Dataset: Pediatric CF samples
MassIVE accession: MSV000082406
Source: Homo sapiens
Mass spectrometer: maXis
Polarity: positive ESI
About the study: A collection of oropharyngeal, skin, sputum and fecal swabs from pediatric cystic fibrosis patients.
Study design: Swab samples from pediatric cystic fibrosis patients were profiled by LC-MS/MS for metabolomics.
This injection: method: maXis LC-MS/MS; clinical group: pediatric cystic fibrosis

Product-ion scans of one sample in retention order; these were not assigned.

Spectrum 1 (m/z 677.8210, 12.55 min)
337.104; 53 | 338.107; 8 | 365.134; 100 | 366.136; 21 |
551.329; 6 | 607.388; 12 | 608.397; 7 | 663.453; 35 |
664.459; 9

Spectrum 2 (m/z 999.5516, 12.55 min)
337.102; 100 | 338.105; 19 | 685.436; 13 | 686.434; 7

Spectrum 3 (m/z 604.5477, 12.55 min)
109.097; 4 | 124.084; 6 | 127.106; 7 | 148.113; 5 |
149.130; 5 | 157.096; 6 | 165.170; 5 | 169.112; 6 |
231.054; 5 | 231.160; 4 | 243.088; 6 | 255.229; 100 |
256.232; 12 | 257.232; 5 | 261.105; 5 | 269.220; 5 |
272.128; 6 | 275.167; 5 | 283.257; 21 | 284.264; 4 |
290.179; 5 | 297.272; 5 | 297.297; 6 | 298.270; 5 |
309.279; 8 | 319.171; 8 | 337.104; 5 | 365.134; 18 |
366.144; 7 | 434.900; 4 | 490.420; 7 | 520.338; 5 |
539.403; 4 | 601.477; 6 | 602.526; 6 | 604.554; 4

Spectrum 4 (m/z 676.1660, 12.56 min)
117.087; 6 | 175.132; 5 | 226.950; 6 | 337.102; 62 |
365.133; 100 | 366.136; 16 | 447.290; 5 | 607.386; 12 |
663.453; 19

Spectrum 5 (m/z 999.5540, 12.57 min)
337.103; 100 | 338.106; 22 | 685.436; 13 | 686.437; 5

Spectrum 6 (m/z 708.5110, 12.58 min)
337.105; 5 | 365.135; 100 | 366.142; 13 | 495.263; 10 |
497.268; 4 | 551.328; 31 | 552.328; 12 | 607.390; 27 |
608.394; 12 | 663.451; 22 | 664.461; 12 | 686.800; 7 |
687.136; 4 | 687.473; 6 | 705.558; 5 | 706.576; 6

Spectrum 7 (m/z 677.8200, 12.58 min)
117.087; 7 | 337.102; 40 | 338.107; 5 | 365.135; 68 |
366.138; 15 | 551.326; 10 | 607.389; 42 | 608.396; 17 |
663.453; 100 | 664.456; 26

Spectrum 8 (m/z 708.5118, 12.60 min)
361.246; 6 | 365.135; 100 | 365.185; 4 | 366.138; 16 |
439.201; 10 | 495.262; 39 | 496.272; 15 | 551.327; 61 |
552.333; 18 | 607.390; 55 | 608.396; 29 | 609.400; 5 |
663.451; 53 | 664.451; 20 | 686.799; 8 | 687.138; 13 |
687.467; 7 | 705.572; 4

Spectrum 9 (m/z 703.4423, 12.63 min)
115.071; 11 | 133.083; 9 | 145.103; 10 | 158.955; 14 |
173.089; 10 | 175.133; 10 | 191.145; 8 | 193.172; 9 |
203.144; 9 | 207.139; 11 | 226.946; 41 | 233.156; 12 |
249.142; 8 | 268.231; 9 | 283.173; 8 | 305.118; 8 |
307.260; 17 | 308.260; 11 | 311.292; 19 | 321.255; 8 |
343.162; 8 | 365.135; 100 | 366.141; 12 | 389.204; 9 |
397.377; 16 | 467.292; 12 | 495.278; 17 | 503.322; 8 |
551.300; 9 | 607.397; 12 | 685.429; 39 | 686.441; 25 |
700.589; 15 | 701.408; 20 | 701.458; 10 | 701.533; 9

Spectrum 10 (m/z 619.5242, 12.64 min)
136.116; 6 | 138.903; 7 | 143.081; 9 | 167.998; 4 |
216.179; 6 | 217.103; 4 | 223.158; 5 | 225.155; 6 |
226.950; 4 | 262.147; 10 | 267.198; 6 | 270.021; 5 |
297.262; 5 | 310.279; 5 | 311.292; 60 | 312.323; 5 |
313.202; 7 | 329.244; 5 | 333.201; 32 | 334.205; 17 |
337.099; 5 | 337.211; 6 | 365.132; 5 | 416.955; 5 |
418.472; 5 | 599.433; 6 | 616.424; 6 | 616.550; 6 |
617.465; 10 | 617.996; 5 | 619.522; 100

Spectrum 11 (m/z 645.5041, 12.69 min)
95.085; 6 | 114.086; 6 | 165.115; 6 | 193.185; 7 |
195.965; 8 | 201.162; 7 | 217.044; 6 | 219.057; 6 |
221.113; 8 | 235.090; 6 | 235.129; 8 | 241.218; 7 |
247.010; 7 | 251.115; 11 | 255.229; 100 | 256.244; 6 |
267.114; 6 | 267.264; 5 | 283.262; 22 | 284.259; 6 |
297.274; 7 | 307.112; 6 | 309.276; 6 | 317.178; 6 |
319.192; 25 | 320.303; 6 | 337.100; 6 | 384.357; 16 |
399.399; 7 | 448.288; 6 | 459.261; 6 | 570.492; 6 |
642.398; 6 | 642.521; 6 | 643.501; 17 | 645.498; 8

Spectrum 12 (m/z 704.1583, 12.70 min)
115.073; 6 | 157.118; 14 | 176.135; 4 | 201.172; 4 |
226.949; 13 | 291.204; 5 | 365.135; 100 | 366.136; 6 |
389.251; 7 | 397.379; 5 | 503.310; 5 | 607.378; 6 |
663.452; 10 | 665.660; 4 | 685.433; 6 | 701.543; 9 |
702.552; 10

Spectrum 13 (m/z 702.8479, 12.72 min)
115.070; 12 | 157.122; 19 | 163.070; 11 | 177.104; 9 |
193.155; 9 | 206.159; 10 | 222.133; 13 | 226.948; 42 |
233.168; 12 | 243.152; 10 | 244.156; 13 | 272.210; 11 |
273.182; 12 | 283.261; 23 | 291.212; 15 | 293.859; 9 |
307.268; 25 | 308.259; 21 | 310.279; 11 | 311.286; 23 |
337.105; 15 | 362.920; 12 | 365.137; 100 | 379.249; 14 |
411.353; 9 | 421.348; 16 | 425.360; 9 | 437.272; 9 |
438.274; 9 | 445.282; 13 | 447.292; 18 | 563.377; 12 |
699.568; 25 | 700.512; 20 | 700.580; 14 | 700.625; 12

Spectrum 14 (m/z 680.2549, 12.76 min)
117.087; 7 | 233.171; 6 | 291.216; 6 | 337.103; 33 |
338.108; 7 | 365.133; 100 | 366.137; 18 | 389.252; 4 |
447.291; 12 | 495.263; 12 | 496.269; 6 | 505.335; 8 |
551.332; 14 | 563.372; 9 | 607.390; 19 | 608.396; 5 |
621.417; 7 | 663.457; 9

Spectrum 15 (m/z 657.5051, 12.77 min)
127.108; 10 | 145.099; 6 | 151.108; 6 | 183.098; 9 |
191.142; 7 | 201.168; 8 | 218.918; 7 | 229.181; 6 |
233.076; 8 | 249.109; 7 | 259.217; 6 | 263.076; 6 |
263.225; 7 | 267.974; 7 | 282.282; 6 | 309.271; 7 |
311.295; 10 | 316.068; 7 | 317.168; 100 | 318.166; 11 |
319.225; 9 | 338.123; 8 | 339.114; 13 | 345.203; 25 |
346.208; 6 | 369.228; 7 | 371.251; 26 | 422.983; 6 |
445.241; 6 | 585.455; 6 | 653.538; 15 | 654.480; 9 |
654.538; 65 | 654.702; 8 | 655.537; 57 | 657.508; 76

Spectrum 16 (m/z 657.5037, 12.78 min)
93.067; 7 | 105.066; 7 | 133.097; 11 | 217.160; 8 |
233.153; 4 | 243.205; 5 | 259.087; 9 | 263.162; 7 |
263.232; 6 | 270.883; 4 | 307.255; 8 | 308.263; 7 |
309.277; 24 | 311.286; 9 | 317.170; 100 | 318.176; 13 |
327.221; 4 | 335.186; 6 | 337.105; 10 | 343.226; 7 |
345.200; 4 | 359.253; 5 | 371.240; 12 | 375.264; 5 |
411.387; 4 | 499.407; 10 | 542.411; 4 | 577.338; 5 |
589.031; 4 | 601.417; 7 | 654.534; 29 | 655.531; 22 |
657.511; 39

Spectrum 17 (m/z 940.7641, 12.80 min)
85.093; 8 | 95.079; 9 | 137.096; 8 | 145.097; 9 |
149.125; 7 | 158.956; 11 | 177.110; 17 | 182.054; 8 |
203.180; 7 | 221.133; 7 | 226.951; 7 | 249.148; 8 |
257.220; 7 | 283.260; 100 | 284.263; 13 | 285.267; 8 |
326.069; 9 | 347.186; 8 | 364.258; 8 | 409.339; 8 |
415.351; 7 | 506.351; 7 | 506.489; 8 | 526.431; 7 |
557.409; 7 | 559.397; 7 | 595.472; 13 | 602.422; 9 |
635.871; 9 | 657.534; 7 | 673.612; 8 | 697.520; 8 |
867.696; 9 | 897.543; 9 | 938.706; 8 | 940.759; 29

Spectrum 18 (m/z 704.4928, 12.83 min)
108.084; 5 | 117.087; 11 | 157.117; 10 | 175.132; 8 |
226.949; 15 | 233.170; 16 | 247.148; 6 | 251.136; 5 |
267.158; 4 | 311.285; 5 | 362.924; 5 | 365.133; 100 |
365.216; 4 | 366.142; 23 | 389.252; 8 | 409.267; 5 |
429.284; 5 | 447.288; 6 | 505.328; 6 | 563.387; 5 |
621.417; 8 | 623.425; 5 | 677.437; 5 | 701.545; 5 |
702.564; 5

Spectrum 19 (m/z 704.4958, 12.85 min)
115.070; 12 | 117.086; 15 | 157.118; 6 | 233.172; 18 |
273.185; 7 | 283.255; 5 | 291.213; 5 | 307.266; 7 |
312.296; 4 | 365.133; 100 | 366.137; 15 | 367.136; 4 |
387.235; 7 | 389.244; 7 | 408.261; 7 | 429.281; 6 |
438.280; 5 | 445.277; 7 | 447.291; 6 | 466.297; 4 |
467.302; 5 | 488.322; 6 | 505.338; 7 | 515.326; 5 |
563.378; 5 | 589.931; 4 | 677.444; 6 | 679.465; 6 |
701.519; 9

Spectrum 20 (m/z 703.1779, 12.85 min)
115.071; 26 | 117.089; 15 | 157.122; 11 | 175.131; 48 |
197.113; 15 | 206.137; 9 | 215.142; 10 | 215.161; 8 |
226.947; 8 | 233.170; 19 | 249.168; 8 | 273.181; 9 |
291.215; 8 | 307.260; 25 | 311.295; 8 | 331.203; 10 |
365.133; 100 | 380.242; 7 | 387.243; 9 | 408.754; 10 |
430.917; 8 | 438.298; 7 | 445.272; 9 | 447.289; 17 |
447.328; 8 | 448.295; 9 | 467.312; 13 | 496.321; 14 |
496.820; 8 | 503.314; 9 | 563.379; 23 | 621.423; 19 |
679.480; 13 | 699.548; 10 | 700.430; 8 | 701.518; 15

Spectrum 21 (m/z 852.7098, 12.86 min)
90.972; 9 | 121.115; 8 | 123.112; 9 | 133.094; 10 |
221.195; 8 | 226.947; 9 | 239.194; 8 | 281.252; 9 |
283.261; 100 | 284.257; 9 | 285.178; 11 | 285.273; 8 |
309.276; 15 | 315.207; 9 | 319.173; 8 | 327.288; 14 |
337.102; 61 | 371.117; 8 | 395.378; 20 | 539.442; 36 |
540.431; 13 | 541.453; 9 | 566.428; 8 | 581.160; 8 |
650.598; 9 | 720.606; 9 | 753.071; 9 | 817.661; 8 |
835.593; 8 | 848.617; 8 | 849.614; 16 | 849.665; 23 |
850.068; 10 | 850.677; 24 | 850.726; 11 | 852.709; 36

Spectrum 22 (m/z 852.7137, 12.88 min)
143.105; 9 | 155.107; 7 | 158.964; 7 | 161.135; 9 |
164.079; 8 | 179.104; 6 | 189.160; 10 | 227.146; 7 |
280.120; 8 | 283.259; 100 | 284.263; 14 | 309.274; 7 |
310.274; 7 | 311.294; 6 | 337.103; 100 | 337.195; 7 |
338.101; 16 | 369.335; 14 | 371.248; 6 | 478.507; 7 |
507.410; 10 | 521.351; 8 | 539.390; 7 | 539.443; 63 |
540.446; 16 | 565.449; 11 | 579.407; 6 | 608.527; 6 |
617.528; 10 | 653.478; 9 | 807.609; 10 | 848.715; 8 |
849.628; 9 | 849.686; 15 | 850.713; 14 | 852.715; 33

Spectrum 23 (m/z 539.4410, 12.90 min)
227.138; 100 | 228.142; 13 | 282.270; 10 | 337.102; 5 |
539.438; 34

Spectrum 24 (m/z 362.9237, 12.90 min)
90.974; 16 | 105.028; 100 | 106.014; 6 | 106.031; 10 |
163.071; 22 | 164.075; 21 | 165.081; 6 | 243.094; 6 |
295.112; 6 | 296.213; 7 | 318.157; 7

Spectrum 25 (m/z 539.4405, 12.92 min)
90.970; 5 | 95.079; 7 | 106.069; 8 | 144.999; 6 |
153.157; 6 | 158.960; 7 | 159.113; 7 | 169.117; 9 |
200.950; 6 | 226.778; 5 | 226.971; 7 | 227.136; 100 |
228.139; 18 | 233.071; 7 | 281.284; 5 | 282.274; 12 |
286.343; 6 | 288.761; 5 | 306.115; 5 | 334.974; 7 |
335.289; 5 | 451.096; 5 | 501.539; 5 | 537.459; 5 |
539.440; 62

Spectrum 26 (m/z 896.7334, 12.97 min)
115.068; 4 | 125.127; 4 | 133.080; 6 | 161.109; 4 |
177.108; 7 | 186.130; 5 | 216.181; 4 | 283.260; 100 |
284.264; 28 | 327.289; 5 | 350.215; 5 | 395.369; 5 |
413.372; 5 | 420.881; 7 | 471.306; 4 | 496.321; 7 |
509.341; 5 | 567.424; 4 | 797.584; 5 | 827.642; 7 |
893.674; 12 | 894.700; 5 | 896.738; 28

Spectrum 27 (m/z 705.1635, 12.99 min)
108.082; 5 | 115.070; 8 | 117.087; 12 | 157.119; 4 |
175.133; 11 | 186.121; 8 | 215.142; 6 | 233.172; 18 |
244.166; 4 | 273.188; 5 | 311.290; 6 | 365.134; 100 |
366.138; 14 | 380.241; 7 | 389.249; 5 | 407.300; 4 |
409.261; 9 | 429.283; 4 | 438.292; 7 | 447.296; 8 |
448.292; 4 | 496.843; 5 | 505.337; 14 | 563.373; 12 |
621.419; 8 | 679.456; 12

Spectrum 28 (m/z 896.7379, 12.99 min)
123.113; 6 | 125.128; 5 | 128.146; 6 | 133.079; 8 |
137.105; 6 | 157.119; 12 | 175.131; 6 | 177.112; 8 |
178.128; 5 | 221.132; 10 | 226.948; 12 | 229.193; 6 |
239.131; 5 | 259.205; 5 | 271.200; 5 | 271.258; 8 |
273.191; 7 | 283.261; 100 | 284.264; 20 | 314.258; 5 |
319.221; 5 | 327.318; 5 | 371.255; 5 | 389.283; 5 |
417.262; 9 | 525.340; 5 | 529.396; 6 | 565.424; 5 |
595.484; 5 | 671.498; 5 | 700.477; 5 | 760.563; 5 |
879.699; 5 | 894.535; 7 | 894.695; 12 | 896.729; 41

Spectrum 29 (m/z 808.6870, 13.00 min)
93.063; 4 | 100.124; 5 | 133.085; 10 | 135.111; 5 |
148.010; 5 | 148.116; 5 | 161.134; 4 | 211.091; 5 |
211.148; 5 | 226.946; 11 | 227.135; 5 | 235.165; 5 |
260.210; 4 | 265.215; 5 | 271.219; 5 | 277.216; 5 |
283.215; 5 | 283.261; 100 | 284.262; 14 | 310.278; 6 |
330.284; 6 | 357.216; 5 | 364.945; 4 | 388.288; 5 |
392.879; 5 | 406.348; 7 | 414.373; 4 | 430.300; 9 |
465.383; 7 | 497.266; 5 | 694.444; 4 | 739.584; 7 |
805.483; 5 | 805.708; 5 | 806.659; 7 | 808.682; 21

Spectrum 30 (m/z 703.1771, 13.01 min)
99.075; 22 | 115.071; 26 | 117.087; 68 | 157.119; 46 |
175.129; 83 | 186.119; 36 | 215.142; 27 | 215.162; 20 |
233.172; 88 | 244.160; 22 | 291.215; 24 | 292.225; 17 |
311.288; 14 | 313.197; 29 | 349.253; 18 | 350.263; 14 |
365.135; 100 | 389.246; 30 | 407.298; 19 | 438.283; 15 |
438.783; 14 | 447.291; 59 | 448.301; 16 | 467.313; 15 |
496.330; 17 | 503.317; 23 | 505.325; 55 | 525.347; 15 |
554.876; 16 | 563.377; 37 | 583.390; 16 | 619.412; 16 |
621.415; 57 | 679.461; 61 | 680.459; 28 | 701.540; 24

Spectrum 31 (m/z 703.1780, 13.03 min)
99.075; 31 | 108.083; 21 | 115.072; 49 | 117.087; 69 |
118.093; 22 | 157.098; 24 | 157.119; 55 | 163.073; 18 |
166.125; 18 | 175.128; 71 | 186.119; 41 | 215.143; 41 |
233.171; 90 | 235.158; 19 | 244.164; 19 | 273.181; 31 |
291.217; 32 | 302.208; 20 | 307.265; 22 | 331.212; 22 |
349.259; 18 | 365.134; 100 | 380.244; 26 | 389.248; 55 |
409.764; 24 | 438.287; 41 | 447.291; 71 | 456.314; 19 |
467.303; 32 | 505.337; 61 | 506.337; 24 | 563.374; 59 |
564.377; 24 | 621.417; 59 | 679.462; 48 | 701.528; 22

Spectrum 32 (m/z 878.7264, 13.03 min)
117.086; 8 | 121.094; 9 | 127.140; 8 | 143.113; 8 |
147.046; 9 | 163.145; 8 | 175.129; 14 | 195.147; 8 |
211.154; 8 | 227.175; 8 | 233.021; 7 | 233.112; 9 |
245.188; 7 | 309.278; 100 | 310.284; 18 | 311.290; 27 |
337.092; 9 | 338.109; 7 | 355.068; 8 | 362.919; 10 |
366.144; 9 | 373.279; 11 | 395.354; 12 | 425.370; 7 |
438.279; 7 | 441.356; 7 | 496.837; 7 | 505.327; 7 |
535.389; 7 | 583.884; 10 | 651.783; 7 | 679.465; 8 |
796.550; 9 | 875.653; 15 | 875.705; 13 | 878.719; 26

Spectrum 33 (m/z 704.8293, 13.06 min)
115.072; 13 | 117.086; 26 | 157.119; 18 | 175.129; 38 |
186.119; 14 | 215.140; 16 | 233.173; 35 | 244.162; 14 |
267.177; 6 | 273.185; 13 | 291.214; 15 | 309.220; 7 |
313.198; 7 | 365.134; 100 | 366.135; 19 | 371.237; 8 |
380.244; 8 | 389.249; 23 | 409.257; 12 | 409.766; 8 |
438.792; 9 | 447.291; 31 | 448.296; 6 | 467.306; 8 |
496.326; 9 | 496.828; 7 | 503.312; 6 | 505.332; 26 |
506.332; 11 | 525.863; 7 | 563.377; 23 | 564.378; 7 |
621.415; 26 | 622.423; 6 | 679.459; 27 | 680.461; 8

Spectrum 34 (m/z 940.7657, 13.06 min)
85.094; 5 | 99.077; 4 | 135.041; 5 | 175.143; 7 |
201.114; 5 | 205.198; 5 | 221.132; 4 | 222.152; 4 |
223.165; 6 | 225.152; 6 | 233.110; 5 | 243.119; 4 |
247.237; 6 | 283.260; 100 | 284.263; 17 | 309.191; 7 |
311.269; 5 | 315.294; 6 | 327.287; 7 | 335.211; 4 |
387.255; 5 | 409.146; 5 | 409.349; 5 | 438.293; 5 |
489.364; 6 | 509.406; 6 | 530.384; 4 | 553.861; 5 |
568.481; 4 | 611.470; 5 | 723.528; 5 | 891.750; 4 |
937.710; 7 | 937.793; 4 | 938.723; 7 | 940.762; 53

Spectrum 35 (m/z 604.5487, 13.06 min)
105.078; 5 | 127.145; 5 | 134.098; 6 | 144.997; 7 |
150.088; 5 | 162.992; 4 | 191.181; 6 | 195.967; 10 |
209.077; 9 | 230.984; 5 | 233.103; 6 | 255.232; 100 |
256.229; 25 | 261.105; 8 | 263.116; 5 | 266.978; 4 |
283.259; 24 | 291.180; 5 | 293.115; 4 | 297.277; 8 |
319.217; 5 | 334.954; 5 | 365.134; 46 | 366.141; 4 |
367.144; 6 | 395.365; 8 | 597.675; 6 | 601.487; 9

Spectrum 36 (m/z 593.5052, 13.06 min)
86.053; 10 | 93.064; 6 | 99.038; 9 | 164.919; 10 |
165.088; 8 | 171.124; 8 | 189.128; 11 | 226.951; 6 |
235.125; 9 | 249.114; 8 | 261.182; 6 | 262.258; 5 |
267.152; 6 | 284.268; 5 | 311.204; 9 | 311.306; 7 |
337.104; 22 | 533.460; 6 | 591.509; 17 | 593.511; 100

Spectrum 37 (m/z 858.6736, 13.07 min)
84.051; 17 | 109.062; 17 | 117.090; 18 | 121.030; 16 |
123.072; 17 | 133.061; 15 | 137.089; 19 | 177.117; 17 |
183.134; 23 | 195.120; 18 | 218.135; 15 | 226.950; 28 |
233.170; 16 | 242.848; 16 | 263.233; 16 | 283.255; 29 |
293.172; 15 | 307.250; 20 | 322.198; 17 | 337.110; 17 |
339.998; 18 | 349.217; 20 | 349.269; 20 | 379.734; 21 |
451.313; 17 | 452.892; 16 | 513.422; 18 | 518.415; 15 |
545.499; 16 | 720.595; 22 | 720.644; 20 | 737.572; 15 |
794.604; 19 | 855.627; 35 | 856.685; 27 | 858.674; 100

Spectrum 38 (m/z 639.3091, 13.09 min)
109.059; 7 | 109.092; 7 | 132.987; 5 | 133.094; 8 |
137.087; 5 | 143.108; 6 | 184.086; 5 | 184.891; 6 |
190.017; 7 | 191.059; 6 | 195.136; 6 | 231.204; 7 |
236.172; 5 | 257.191; 6 | 269.136; 8 | 280.258; 6 |
283.257; 30 | 298.972; 7 | 299.077; 6 | 309.269; 9 |
310.284; 9 | 311.290; 18 | 325.195; 100 | 326.188; 8 |
329.207; 11 | 337.103; 60 | 338.105; 10 | 343.215; 7 |
353.242; 27 | 354.246; 7 | 365.132; 21 | 366.141; 7 |
389.905; 8 | 554.862; 5 | 637.512; 33 | 637.707; 5

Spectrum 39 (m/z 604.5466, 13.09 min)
98.064; 5 | 104.002; 6 | 134.084; 6 | 137.125; 5 |
151.143; 5 | 158.958; 7 | 168.994; 6 | 185.124; 5 |
195.121; 5 | 200.945; 7 | 205.198; 7 | 209.075; 16 |
223.144; 6 | 231.062; 9 | 252.865; 9 | 255.228; 100 |
256.237; 14 | 257.213; 5 | 261.101; 14 | 261.141; 13 |
283.261; 17 | 284.272; 6 | 291.191; 7 | 292.203; 5 |
297.274; 18 | 311.287; 5 | 319.185; 7 | 327.189; 6 |
337.105; 6 | 345.035; 8 | 365.131; 32 | 366.140; 13 |
476.761; 6 | 544.303; 9 | 601.316; 10 | 602.494; 15

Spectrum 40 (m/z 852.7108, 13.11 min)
117.088; 7 | 164.149; 4 | 183.204; 5 | 226.948; 7 |
283.261; 100 | 284.264; 21 | 337.105; 13 | 362.918; 4 |
415.331; 7 | 539.445; 5 | 565.414; 4 | 850.609; 5 |
852.712; 49
